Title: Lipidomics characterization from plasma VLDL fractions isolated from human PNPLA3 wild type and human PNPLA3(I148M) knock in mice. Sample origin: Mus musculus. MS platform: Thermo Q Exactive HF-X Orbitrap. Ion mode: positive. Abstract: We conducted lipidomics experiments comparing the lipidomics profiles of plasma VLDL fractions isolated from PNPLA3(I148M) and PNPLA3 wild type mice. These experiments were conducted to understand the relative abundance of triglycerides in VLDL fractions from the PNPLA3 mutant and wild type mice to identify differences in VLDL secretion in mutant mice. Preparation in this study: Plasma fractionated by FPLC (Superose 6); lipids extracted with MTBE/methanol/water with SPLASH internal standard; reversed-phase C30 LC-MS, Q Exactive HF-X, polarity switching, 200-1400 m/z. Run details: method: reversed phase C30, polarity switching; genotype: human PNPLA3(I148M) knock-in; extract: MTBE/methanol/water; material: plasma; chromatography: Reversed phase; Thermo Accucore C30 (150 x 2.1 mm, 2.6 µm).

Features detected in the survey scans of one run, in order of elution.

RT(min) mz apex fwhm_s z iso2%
24.56 329.245 1.3e5 3 - -
24.58 215.176 2.2e5 151 - -
24.58 407.335 1.8e5 33 - -
24.58 209.165 1.8e5 10 - -
24.58 830.711 1.6e5 18 - -
24.59 1182.185 1.8e5 19 - -
24.59 293.209 1.7e5 19 - -
24.59 537.506 1.6e5 19 - -
24.61 875.756 2.4e5 118 - -
24.61 240.153 1.8e5 21 - -
24.62 408.332 1.8e5 52 - -
24.62 327.178 1.8e5 84 - -
24.62 430.364 1.7e5 16 - -
24.62 600.469 1.5e5 13 - -
24.62 381.340 1.4e5 14 - -
24.64 1096.108 1.8e5 18 - -
24.64 224.150 1.7e5 22 - -
24.65 469.393 2.0e5 10 - -
24.65 453.398 1.8e5 12 - -
24.65 420.332 1.7e5 5 - -
24.65 271.176 1.7e5 64 - -
24.65 365.155 1.6e5 13 - -
24.65 222.171 1.5e5 11 - -
24.65 701.583 1.2e5 7 - -
24.67 453.325 2.0e5 27 - -
24.67 593.569 1.9e5 22 - -
24.67 452.358 1.8e5 16 - -
24.67 263.187 1.6e5 11 - -
24.67 329.005 1.4e5 16 - -
24.67 686.440 1.4e5 7 - -
24.67 311.208 1.3e5 8 - -
24.68 283.224 3.3e5 152 - -
24.68 1127.125 3.2e5 97 - -
24.68 518.260 2.0e5 65 - -
24.68 686.656 1.8e5 33 - -
24.68 321.264 1.8e5 16 - -
24.68 281.234 1.7e5 25 - -
24.70 540.448 2.0e5 49 - -
24.70 571.461 1.5e5 10 - -
24.71 390.298 2.7e5 146 - -
24.71 577.570 2.2e5 38 - -
24.71 332.149 2.1e5 24 - -
24.71 301.126 2.1e5 43 - -
24.71 373.184 1.8e5 8 - -
24.71 335.978 1.7e5 20 - -
24.71 509.475 1.6e5 10 - -
24.71 496.385 1.5e5 17 - -
24.71 276.157 1.4e5 8 - -
24.72 761.671 3.2e5 144 - -
24.72 748.525 2.9e5 151 - -
24.72 341.157 1.7e5 11 - -
24.72 735.638 1.5e5 7 - -
24.72 694.690 1.4e5 9 - -
24.74 665.599 2.8e5 53 - -
24.74 668.618 2.8e5 57 - -
24.75 320.256 1.9e5 68 - -
24.75 494.477 1.7e5 7 - -
24.75 251.125 1.6e5 9 - -
24.75 1183.187 1.5e5 9 - -
24.77 798.721 1.6e5 7 - -
24.77 830.710 1.5e5 7 - -
24.77 272.186 1.4e5 19 - -
24.78 329.157 1.5e5 7 - -
24.78 339.250 1.4e5 5 - -
24.80 283.187 2.5e5 47 - -
24.80 252.181 1.7e5 21 - -
24.80 535.503 1.3e5 8 - -
24.81 744.674 2.6e5 31 - -
24.81 265.127 2.4e5 148 - -
24.81 291.254 2.0e5 38 - -
24.81 909.977 1.7e5 10 - -
24.81 384.347 1.6e5 35 - -
24.81 293.172 1.6e5 24 - -
24.81 469.393 1.6e5 8 - -
24.81 310.112 1.5e5 21 - -
24.83 1013.996 1.7e5 26 - -
24.83 258.156 1.6e5 9 - -
24.83 252.145 1.6e5 25 - -
24.83 235.118 1.6e5 19 - -
24.84 267.144 1.9e5 17 - -
24.84 1071.940 1.6e5 6 - -
24.84 288.130 1.5e5 4 - -
24.84 230.175 1.3e5 12 - -
24.86 1100.094 2.4e5 60 - -
24.86 547.289 2.0e5 31 - -
24.86 1068.076 1.6e5 7 - -
24.87 986.890 3.6e5 115 - -
24.87 339.214 2.0e5 15 - -
24.87 372.280 1.8e5 34 - -
24.87 686.440 1.6e5 13 - -
24.88 990.866 2.2e5 55 - -
24.88 360.324 2.0e5 35 - -
24.90 549.482 1.7e5 10 - -
24.90 561.572 1.7e5 45 - -
24.90 240.153 1.6e5 8 - -
24.90 740.702 1.6e5 13 - -
24.90 349.234 1.6e5 8 - -
24.90 739.705 1.4e5 5 - -
24.91 1077.162 2.4e5 21 1 -
24.91 421.352 2.3e5 38 - -
24.91 509.475 1.7e5 13 - -
24.93 313.996 2.0e5 44 - -
24.93 293.209 2.0e5 6 - -
24.93 452.358 1.8e5 23 - -
24.93 270.156 1.7e5 14 - -
24.93 335.978 1.6e5 17 - -
24.93 276.157 1.4e5 8 - -
24.94 751.633 2.7e5 145 - -
24.94 216.159 1.7e5 12 - -
24.96 814.715 3.0e5 144 - -
24.96 222.135 2.2e5 129 - -
24.96 277.202 2.2e5 16 - -
24.96 251.125 2.1e5 7 - -
24.96 266.148 1.9e5 54 - -
24.96 483.272 1.9e5 6 - -
24.96 689.643 1.6e5 8 - -
24.96 1014.998 1.5e5 8 - -
24.97 686.656 1.8e5 23 - -
24.97 245.136 1.5e5 13 - -
24.97 302.234 1.5e5 27 - -
24.99 257.136 1.7e5 24 - -
24.99 859.761 1.5e5 10 - -
25.00 740.578 2.7e5 46 - -
25.00 440.314 1.5e5 23 - -
25.00 309.153 1.5e5 11 - -
25.02 228.146 1.9e5 12 - -
25.02 730.658 1.6e5 9 - -
25.02 475.393 1.5e5 9 - -
25.02 325.260 1.3e5 8 - -
25.03 338.218 2.0e5 31 - -
25.03 224.150 1.4e5 15 - -
25.05 787.688 2.4e5 40 - -
25.05 735.638 1.9e5 15 - -
25.05 218.108 1.7e5 6 - -
25.05 577.570 1.7e5 9 - -
25.05 217.120 1.7e5 87 - -
25.05 1071.940 1.6e5 10 - -
25.05 357.152 1.5e5 17 - -
25.06 224.942 2.0e5 32 - -
25.06 214.180 1.6e5 12 - -
25.06 225.207 1.4e5 4 - -
25.07 279.158 1.6e5 17 - -
25.07 339.214 1.5e5 13 - -
25.07 327.008 1.5e5 14 - -
25.09 261.196 1.8e5 61 - -
25.09 419.315 1.8e5 27 - -
25.09 263.112 1.7e5 11 - -
25.09 229.105 1.6e5 13 - -
25.09 798.721 1.5e5 10 - -
25.09 969.996 1.5e5 8 - -
25.09 252.109 1.3e5 10 - -
25.10 770.690 3.6e5 148 - -
25.10 437.193 2.8e5 142 - -
25.10 365.155 2.0e5 27 - -
25.10 537.506 1.9e5 17 - -
25.10 278.269 1.9e5 15 - -
25.10 496.385 1.6e5 13 - -
25.10 469.393 1.5e5 10 - -
25.10 257.114 1.5e5 11 - -
25.12 757.693 1.9e5 21 - -
25.12 235.192 1.6e5 7 - -
25.12 222.171 1.5e5 22 - -
25.12 293.209 1.4e5 10 - -
25.12 440.386 1.4e5 7 - -
25.13 769.693 2.3e5 25 - -
25.13 669.629 1.9e5 27 - -
25.13 263.082 1.9e5 18 - -
25.13 255.218 1.9e5 30 - -
25.13 1040.047 1.6e5 16 - -
25.15 309.130 2.3e5 244 - -
25.15 1068.078 2.0e5 8 - -
25.15 969.890 1.8e5 16 - -
25.15 740.702 1.7e5 15 - -
25.15 605.601 1.7e5 7 - -
25.16 272.970 2.5e5 122 - -
25.16 1044.031 2.3e5 57 - -
25.16 1183.187 2.0e5 17 - -
25.16 220.106 1.9e5 44 - -
25.16 518.260 1.7e5 25 - -
25.18 1099.093 3.8e5 163 - -
25.18 214.217 1.8e5 36 - -
25.19 743.678 1.7e5 10 - -
25.19 909.978 1.6e5 4 - -
25.21 1155.156 2.4e5 69 - -
25.21 304.121 2.1e5 69 - -
25.21 522.509 1.4e5 10 - -
25.22 1013.995 2.4e5 19 - -
25.22 469.393 1.8e5 7 - -
25.22 224.944 1.7e5 8 - -
25.23 210.099 2.1e5 29 - -
25.23 830.711 1.7e5 4 - -
25.25 248.124 2.1e5 181 - -
25.25 1071.940 1.7e5 8 - -
25.26 210.085 1.9e5 51 - -
25.29 248.045 3.2e5 17 - -
25.29 343.224 2.6e5 106 - -
25.29 281.160 2.5e5 48 - -
25.29 373.183 2.4e5 17 - -
25.31 282.117 3.7e5 81 - -
25.31 271.176 3.6e5 13 - -
25.31 395.240 2.7e5 4 - -
25.31 248.112 2.6e5 17 - -
25.31 257.114 2.5e5 8 - -
25.31 251.125 2.4e5 25 - -
25.31 279.144 2.4e5 73 - -
25.31 230.101 2.4e5 8 - -
25.31 262.050 2.3e5 143 - -
25.32 210.160 3.8e5 9 - -
25.32 276.157 3.7e5 10 - -
25.32 231.135 3.6e5 19 - -
25.32 224.176 3.6e5 40 - -
25.32 309.228 3.3e5 13 - -
25.32 297.192 2.9e5 8 - -
25.32 241.070 2.9e5 31 - -
25.32 369.298 2.8e5 129 - -
25.32 457.277 2.7e5 27 - -
25.32 429.319 2.7e5 11 - -
25.32 245.136 2.2e5 16 - -
25.32 321.264 2.0e5 29 - -
25.32 413.324 1.9e5 3 - -
25.34 263.150 3.4e5 13 - -
25.34 331.209 3.4e5 8 - -
25.34 387.211 3.2e5 4 - -
25.34 330.188 3.0e5 7 - -
25.34 243.091 3.0e5 9 - -
25.34 305.157 2.8e5 10 - -
25.34 241.129 2.7e5 126 - -
25.34 247.078 2.7e5 4 - -
25.34 293.270 2.5e5 47 - -
25.34 257.070 2.4e5 10 - -
25.35 267.144 3.8e5 10 - -
25.35 255.145 3.8e5 9 - -
25.35 336.178 3.6e5 7 - -
25.35 296.133 3.4e5 8 - -
25.35 249.207 3.4e5 11 - -
25.35 218.126 3.3e5 4 - -
25.35 307.176 3.1e5 6 - -
25.35 266.124 3.0e5 10 - -
25.35 347.219 3.0e5 9 - -
25.35 343.209 2.8e5 4 - -
25.35 249.134 2.8e5 21 - -
25.35 342.188 2.7e5 6 - -
25.35 282.192 2.7e5 19 - -
25.35 220.119 2.7e5 10 - -
25.35 296.171 2.7e5 5 - -
25.35 307.213 2.7e5 19 - -
25.35 232.155 2.6e5 197 - -
25.35 265.141 2.6e5 19 - -
25.35 321.192 2.6e5 4 - -
25.35 498.901 2.5e5 4 - -
25.35 423.209 2.5e5 5 - -
25.35 322.162 2.5e5 11 - -
25.35 280.139 2.5e5 6 - -
25.35 204.124 2.5e5 16 - -
25.35 263.223 2.4e5 6 - -
25.35 283.151 2.4e5 11 - -
25.35 252.109 2.2e5 9 - -
25.35 222.171 2.2e5 13 - -
25.35 284.171 2.2e5 6 - -
25.35 208.144 2.2e5 7 - -
25.35 285.192 2.2e5 19 - -
25.35 296.208 2.1e5 19 - -
25.35 245.107 2.1e5 21 - -
25.37 248.151 3.8e5 8 - -
25.37 354.188 3.8e5 8 - -
25.37 274.151 3.7e5 6 - -
25.37 291.156 3.7e5 13 - -
25.37 238.130 3.6e5 10 - -
25.37 256.140 3.5e5 10 - -
25.37 335.182 3.4e5 9 - -
25.37 357.188 3.4e5 8 - -
25.37 291.193 3.4e5 15 - -
25.37 262.130 3.4e5 5 - -
25.37 349.210 3.3e5 5 - -
25.37 261.171 3.2e5 10 - -
25.37 233.140 3.2e5 11 - -
25.37 295.956 3.2e5 7 - -
25.37 212.114 3.2e5 5 - -
25.37 210.135 3.1e5 12 - -
25.37 250.130 3.1e5 12 - -
25.37 277.202 3.1e5 19 - -
25.37 293.197 3.0e5 17 - -
25.37 358.183 3.0e5 4 - -
25.37 349.198 3.0e5 12 - -
25.37 345.240 3.0e5 15 - -
25.37 372.199 2.9e5 6 - -
25.37 317.194 2.9e5 12 - -
25.37 383.215 2.8e5 5 - -
25.37 264.182 2.8e5 22 - -
25.37 379.208 2.8e5 7 - -
25.37 302.234 2.7e5 9 - -
25.37 399.210 2.7e5 8 - -
25.37 303.254 2.6e5 12 - -
25.37 392.994 2.6e5 7 - -
25.37 363.250 2.6e5 12 - -
25.37 276.145 2.6e5 8 - -
25.37 417.221 2.4e5 5 - -
25.37 305.197 2.4e5 9 - -
25.37 291.181 2.3e5 8 - -
25.37 289.239 2.3e5 22 - -
25.37 273.131 2.2e5 8 - -
25.37 285.155 2.2e5 12 - -
25.37 292.213 2.2e5 11 - -
25.37 355.245 2.2e5 14 - -
25.37 294.192 2.2e5 14 - -
25.37 381.261 2.0e5 14 - -
25.37 293.161 2.0e5 7 - -
25.37 294.155 2.0e5 19 - -
25.38 365.192 3.8e5 9 - -
25.38 443.236 3.5e5 7 - -
25.38 205.020 3.5e5 6 - -
25.38 266.197 3.4e5 16 - -
25.38 381.236 3.4e5 8 - -
25.38 247.155 3.3e5 14 - -
25.38 324.178 3.2e5 8 - -
25.38 295.151 3.1e5 11 - -
25.38 250.166 3.1e5 14 - -
25.38 266.161 3.0e5 11 - -
25.38 377.204 2.9e5 10 - -
25.38 335.144 2.8e5 13 - -
25.38 340.172 2.8e5 7 - -
25.38 308.183 2.8e5 10 - -
25.38 363.214 2.6e5 8 - -
25.38 365.155 2.6e5 10 - -
25.38 362.193 2.5e5 9 - -
25.38 377.229 2.5e5 7 - -
25.38 333.166 2.4e5 11 - -
25.38 384.199 2.3e5 4 - -
25.38 393.236 2.1e5 7 - -
25.38 278.234 1.9e5 8 - -
25.38 388.194 1.8e5 4 - -
25.39 321.239 3.9e5 19 - -
25.39 333.203 3.7e5 10 - -
25.39 467.236 3.6e5 4 - -
25.39 236.151 3.5e5 17 - -
25.39 305.172 3.4e5 12 - -
25.39 319.188 3.4e5 10 - -
25.39 339.261 3.2e5 8 - -
25.39 273.086 3.1e5 8 - -
25.39 322.198 3.0e5 8 - -
25.39 412.318 3.0e5 10 - -
25.39 232.120 3.0e5 8 - -
25.39 350.193 2.9e5 8 - -
25.39 204.957 2.9e5 5 - -
25.39 309.240 2.9e5 16 - -
25.39 233.176 2.9e5 12 - -
25.39 469.252 2.8e5 4 - -
25.39 366.188 2.7e5 6 - -
25.39 365.229 2.6e5 15 - -
25.39 339.250 2.6e5 16 - -
25.39 437.225 2.5e5 3 - -
25.39 277.177 2.5e5 12 - -
25.39 396.199 2.4e5 5 - -
25.39 348.178 2.3e5 5 - -
25.39 232.112 1.7e5 20 - -
25.41 368.203 3.9e5 7 - -
25.41 352.209 3.9e5 10 - -
25.41 289.116 3.8e5 18 - -
25.41 403.318 3.4e5 15 - -
25.41 237.207 3.4e5 29 - -
25.41 407.215 2.9e5 5 - -
25.41 230.186 2.9e5 13 - -
25.41 263.161 2.9e5 11 - -
25.41 338.193 2.7e5 10 - -
25.41 317.208 2.6e5 14 - -
25.41 213.207 2.6e5 14 - -
25.41 281.208 2.3e5 18 - -
25.41 247.192 2.0e5 11 - -
25.41 353.266 1.6e5 7 - -
25.42 307.224 3.8e5 12 - -
25.42 340.209 2.9e5 8 - -
25.42 421.231 2.8e5 7 - -
25.42 325.234 2.6e5 25 - -
25.42 334.198 2.5e5 10 - -
25.42 291.218 2.5e5 22 - -
25.42 373.307 2.4e5 11 - -
25.42 303.193 2.3e5 12 - -
25.42 387.323 2.0e5 10 - -
25.42 338.238 1.9e5 7 - -
25.44 243.019 3.1e5 8 - -
25.44 220.156 2.1e5 10 - -
25.44 401.302 2.0e5 18 - -
25.44 207.088 2.0e5 4 - -
25.44 315.239 1.9e5 9 - -
25.44 251.198 1.6e5 13 - -
25.45 331.224 3.5e5 17 - -
25.45 251.161 2.7e5 24 - -
25.45 305.245 2.5e5 13 - -
25.45 327.214 2.3e5 25 - -
25.45 271.213 2.3e5 9 - -
25.45 268.213 2.1e5 9 - -
25.45 247.176 1.8e5 15 - -
25.45 333.188 1.6e5 13 - -
25.45 377.266 1.3e5 11 - -
25.47 305.208 3.6e5 19 - -
25.47 234.135 2.8e5 16 - -
25.47 216.146 2.6e5 27 - -
25.47 321.178 2.1e5 13 - -
25.47 204.088 1.8e5 10 - -
25.47 384.287 1.7e5 12 - -
